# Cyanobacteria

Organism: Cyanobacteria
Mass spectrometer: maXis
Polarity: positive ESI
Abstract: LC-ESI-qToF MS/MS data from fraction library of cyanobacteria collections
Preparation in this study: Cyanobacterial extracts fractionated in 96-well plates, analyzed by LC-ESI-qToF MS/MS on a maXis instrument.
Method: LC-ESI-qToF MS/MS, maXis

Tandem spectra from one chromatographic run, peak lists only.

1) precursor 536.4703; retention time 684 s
125.1103	61
199.0606	54
248.9022	55
255.3100	57
265.9595	99
284.2879	100
511.9995	52
517.3895	53
520.5840	52
534.3287	89

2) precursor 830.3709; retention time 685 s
226.9501	89
320.8677	49
434.2878	47
469.3308	77
505.3308	48
540.8870	45
556.3088	100
826.5441	54
827.5370	62
827.6707	49

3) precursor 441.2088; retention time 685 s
158.9637	4
216.9261	5
275.1118	4
371.1613	5
438.2400	16
438.5010	100
439.1775	7
439.2464	10
439.3345	9
439.5061	59

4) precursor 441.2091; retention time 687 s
125.1282	5
262.9098	5
308.0983	5
315.1545	6
371.1591	8
372.1728	6
438.2354	21
438.5017	100
439.2548	14
439.5058	74

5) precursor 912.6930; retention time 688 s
226.9485	9
459.4261	8
469.3286	11
494.5662	100
495.5691	32
565.2417	11
579.2572	11
639.2773	10
909.5377	9
909.6319	19

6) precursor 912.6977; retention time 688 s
225.0572	8
226.9502	28
279.1924	10
494.5655	100
495.5675	54
496.5642	15
579.2573	17
639.2795	12
909.6490	11
910.6449	10

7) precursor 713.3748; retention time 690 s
139.0735	18
163.1474	18
173.1393	18
226.9511	47
294.9444	21
354.9118	20
498.9177	19
709.4617	21
711.4307	100
711.4884	36

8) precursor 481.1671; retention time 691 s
121.1030	31
158.9682	27
184.8862	28
243.9413	61
254.2762	27
339.9436	29
353.1707	31
413.2180	31
441.2950	100
479.3661	32

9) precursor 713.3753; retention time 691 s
136.1093	27
175.0743	25
218.9139	35
320.8560	38
479.9151	28
642.5099	36
651.4711	44
653.8444	30
688.7385	32
711.4252	100

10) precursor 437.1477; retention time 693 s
107.9612	51
136.9022	52
354.1068	63
371.1567	100
398.3526	57
434.2903	94
435.1334	58
435.2176	63
435.3008	79
435.3534	70

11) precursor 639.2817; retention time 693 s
158.9693	69
283.2595	82
362.9227	89
364.9193	78
371.1548	94
437.1636	63
554.8958	63
569.3170	100
637.3891	86
637.5265	78

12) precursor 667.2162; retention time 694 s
226.9483	41
227.2011	42
283.2592	91
311.2955	57
448.2717	44
475.2464	39
503.2382	50
549.2764	100
550.2836	39
593.2857	74

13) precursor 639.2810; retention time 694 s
137.0608	71
232.9846	70
256.2353	83
271.0800	86
271.1488	70
283.2552	75
283.2969	100
287.1459	78
484.2987	75
572.3177	73

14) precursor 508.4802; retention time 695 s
136.0725	51
284.2353	45
371.0513	67
441.1573	100
442.1647	49
459.0760	47
469.1818	44
505.1714	45
505.2419	43
506.4002	90

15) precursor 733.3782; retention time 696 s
158.9178	42
226.8811	100
270.9083	43
387.1216	44
430.7877	67
551.1475	39
667.3203	50
730.3149	47
731.2476	78
731.3114	42

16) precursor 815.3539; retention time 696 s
108.0564	36
155.0587	36
223.1417	43
226.8734	100
361.1048	36
393.0746	37
495.4170	41
498.7304	34
759.2614	36
813.4109	56

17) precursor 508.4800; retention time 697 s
226.8131	41
436.9662	94
441.0274	76
442.0402	54
469.0326	100
470.0418	51
505.9652	59
506.2315	70
506.2646	53
506.7753	45

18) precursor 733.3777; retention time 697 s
158.8613	70
226.8099	91
227.0575	72
229.0612	67
362.7120	86
568.9695	62
667.1216	100
668.1304	68
729.0444	75
730.9598	63

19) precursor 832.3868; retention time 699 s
158.8649	50
218.7842	68
226.8119	100
352.6826	37
400.9854	41
413.0135	43
555.9568	56
828.0602	43
829.0543	60
830.0474	82

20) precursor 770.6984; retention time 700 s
158.8665	35
226.8117	100
240.0623	23
362.7031	71
494.2643	24
498.5953	88
566.5472	73
634.4882	51
767.0474	31
769.0874	27

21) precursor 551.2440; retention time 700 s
133.9353	54
214.8391	61
268.1327	81
280.0536	62
464.9716	61
480.9669	100
502.9646	54
506.1057	54
529.2361	57
548.0296	68

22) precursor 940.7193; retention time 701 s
226.8116	20
265.7945	18
494.2622	100
495.2671	35
508.2680	15
522.2838	18
523.2783	21
524.2917	18
715.1843	13
938.0860	14

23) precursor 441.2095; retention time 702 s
295.1017	15
314.9956	16
356.1892	18
371.0507	22
401.0561	20
438.1003	47
438.1613	19
438.3708	100
439.1015	37
439.3719	34

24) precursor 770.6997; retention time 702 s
158.9157	100
226.8805	99
298.9246	32
325.1153	42
362.8133	44
430.7829	38
498.7496	72
566.7215	38
634.6865	37
768.4009	35

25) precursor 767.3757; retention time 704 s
158.9598	29
226.9518	100
362.9254	41
430.9138	54
430.9592	20
465.2957	25
498.8975	65
566.8822	22
634.8745	49
765.5472	20

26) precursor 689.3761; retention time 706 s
215.0928	39
226.9518	51
311.2010	43
311.2853	34
369.2552	38
461.2426	36
685.4269	56
686.4481	100
687.4860	73
687.8023	35

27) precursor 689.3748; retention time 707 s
223.1447	40
226.9495	31
430.9084	28
494.5540	40
495.5627	36
621.4054	33
685.4288	85
686.4365	100
687.4080	42
687.4944	62

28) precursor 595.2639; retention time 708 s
174.0862	46
199.0914	41
282.3147	40
314.3392	42
355.0700	46
391.9729	43
456.8405	43
525.2902	100
527.3121	63
593.3487	58

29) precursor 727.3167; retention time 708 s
317.1997	26
454.3039	30
455.3051	29
589.0077	24
685.4310	100
686.4362	68
698.9976	24
724.6002	32
725.4220	34
725.5474	36

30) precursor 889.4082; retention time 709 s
226.9546	45
503.2434	68
521.2547	54
537.2512	47
565.2413	54
567.2957	58
610.2737	47
611.2830	100
612.2864	41
887.7317	46

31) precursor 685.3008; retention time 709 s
158.9639	15
270.9755	10
271.0705	15
275.0146	10
447.9243	11
461.3008	14
494.5629	15
683.4350	100
683.5259	10
683.5955	18

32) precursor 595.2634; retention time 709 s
173.0795	37
256.9623	37
295.2054	36
303.1497	42
324.3527	37
362.9162	49
509.2574	43
523.2907	42
525.2871	100
539.4264	37

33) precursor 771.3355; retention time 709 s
158.9707	26
226.9513	100
362.9282	25
430.9159	57
498.9016	35
566.8923	41
768.5135	37
769.4691	25
769.5521	27
769.6606	28

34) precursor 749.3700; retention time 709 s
203.0504	54
217.1931	43
226.9558	58
228.9548	44
495.2948	98
496.2978	93
745.8373	46
746.5779	53
747.5319	100
747.8547	78

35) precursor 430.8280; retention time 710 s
158.9623	17
226.9502	100
227.9516	4
362.9229	5
415.2573	6
428.2491	5
428.2769	5
429.1692	6
429.2842	7
429.3189	19

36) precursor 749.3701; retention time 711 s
120.0525	28
226.9454	36
286.1410	27
405.9190	27
495.2918	100
685.4509	31
745.5852	33
745.6232	31
747.5483	85
747.8656	34

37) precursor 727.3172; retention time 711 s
297.2430	34
317.1506	34
447.9031	36
454.3031	36
555.9290	34
657.3555	39
685.4331	100
686.4469	56
724.7035	34
725.5677	58

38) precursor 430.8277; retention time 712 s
158.9619	11
226.9499	100
415.2527	4
428.2314	5
429.3163	18

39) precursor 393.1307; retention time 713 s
81.8970	41
120.9827	32
149.0186	32
158.9617	100
189.0901	36
255.0512	32
257.1337	32
262.1385	30
300.7514	40
390.2644	46

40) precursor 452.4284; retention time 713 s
127.1099	76
268.8529	67
277.1442	79
285.0270	73
394.1972	79
413.2617	100
430.3564	79
443.1514	77
450.2481	85
450.3685	68

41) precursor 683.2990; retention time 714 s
158.9683	54
207.0385	51
226.9488	100
255.2164	55
261.1343	51
408.9661	50
430.9221	58
495.5786	61
613.3555	83
681.4265	78

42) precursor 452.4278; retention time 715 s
129.9836	57
142.1309	65
149.0401	55
175.0186	54
223.1288	54
256.2967	86
367.1411	73
383.1824	55
413.2607	100
419.7508	63

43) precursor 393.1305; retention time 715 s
147.1175	69
155.0658	81
158.9651	95
167.9884	72
190.9685	81
226.9469	79
278.2807	76
305.1558	78
390.2661	76
391.2761	100

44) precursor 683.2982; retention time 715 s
150.1303	100
226.9615	53
372.1143	45
438.1420	46
447.1131	46
458.3280	46
613.3363	98
641.4418	54
662.7567	47
680.5265	75

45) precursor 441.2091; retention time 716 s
134.9996	49
275.1074	48
286.3184	47
295.1837	49
317.0928	57
364.2351	47
395.3714	60
399.2503	77
439.2418	47
439.5103	100

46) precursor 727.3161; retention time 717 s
226.9536	100
257.1464	58
454.3172	100
469.3226	62
617.3386	60
685.4206	92
686.4316	90
698.4861	84
724.5318	77
725.4704	70

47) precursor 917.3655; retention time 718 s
494.5629	100
495.5685	51
496.5704	26
503.2386	36
537.2482	37
538.2487	32
565.2407	50
607.2498	25
831.5341	21
857.5427	31

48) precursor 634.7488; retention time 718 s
158.9627	28
217.1020	12
218.9147	16
226.9507	69
311.2918	16
315.1868	14
362.9293	100
430.9156	50
599.8898	11
632.3379	16

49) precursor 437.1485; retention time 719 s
149.0263	62
301.2217	46
371.1670	100
390.2300	58
406.7410	63
434.2144	51
434.2909	79
435.2198	70
435.2921	82
435.3626	57

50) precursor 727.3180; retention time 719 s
215.1275	50
226.9455	48
455.2982	48
663.4500	63
667.4800	100
668.4844	56
685.4283	52
725.4016	60
725.4894	53
725.5486	86

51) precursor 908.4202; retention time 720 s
226.9501	44
362.9259	12
430.9171	14
494.5629	100
495.5676	33
634.8735	14
702.8626	13
770.8496	14
878.5713	15
904.5641	16

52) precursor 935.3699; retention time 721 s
226.9507	77
362.9288	54
503.2403	67
534.2549	87
579.2571	82
580.2661	100
638.2617	54
735.3467	71
932.6165	55
933.5760	75

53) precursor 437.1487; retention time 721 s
149.0285	47
184.8847	71
266.0675	52
286.3028	54
303.9901	55
323.0128	53
434.1295	46
434.2815	59
434.3087	100
435.2177	78

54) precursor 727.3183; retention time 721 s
158.9860	56
205.1562	55
339.3244	58
417.2774	53
494.5656	67
499.2417	75
685.4209	100
686.4252	82
724.4521	65
725.4442	65

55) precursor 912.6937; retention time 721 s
226.9511	30
273.2197	14
494.5632	100
495.5646	68
503.2518	18
521.2621	13
565.2438	33
580.2700	15
607.2497	20
813.5267	16

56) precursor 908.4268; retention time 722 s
226.9493	27
362.9254	23
430.9164	14
494.5621	100
495.5615	51
522.5930	13
634.8721	19
770.8488	23
904.5622	19
905.5684	14

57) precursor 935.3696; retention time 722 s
226.9507	56
494.5640	30
503.2396	37
504.2448	41
534.2568	100
535.2637	79
579.2568	86
580.2644	50
668.2660	44
813.5356	30

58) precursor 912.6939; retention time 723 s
158.9606	7
226.9490	8
494.5634	100
495.5654	40
496.5720	11
537.2478	13
565.2401	7
579.2550	14
607.2468	9
639.2771	9

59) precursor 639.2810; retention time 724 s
226.9507	95
242.1428	74
245.0963	69
301.1662	78
362.9296	93
430.9088	72
609.3666	77
618.9131	72
636.4777	100
637.4106	78

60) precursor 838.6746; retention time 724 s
158.9604	17
226.9498	100
291.1879	14
362.9213	22
430.9123	17
494.5580	18
566.8882	30
634.8805	18
702.8639	29
772.4912	13
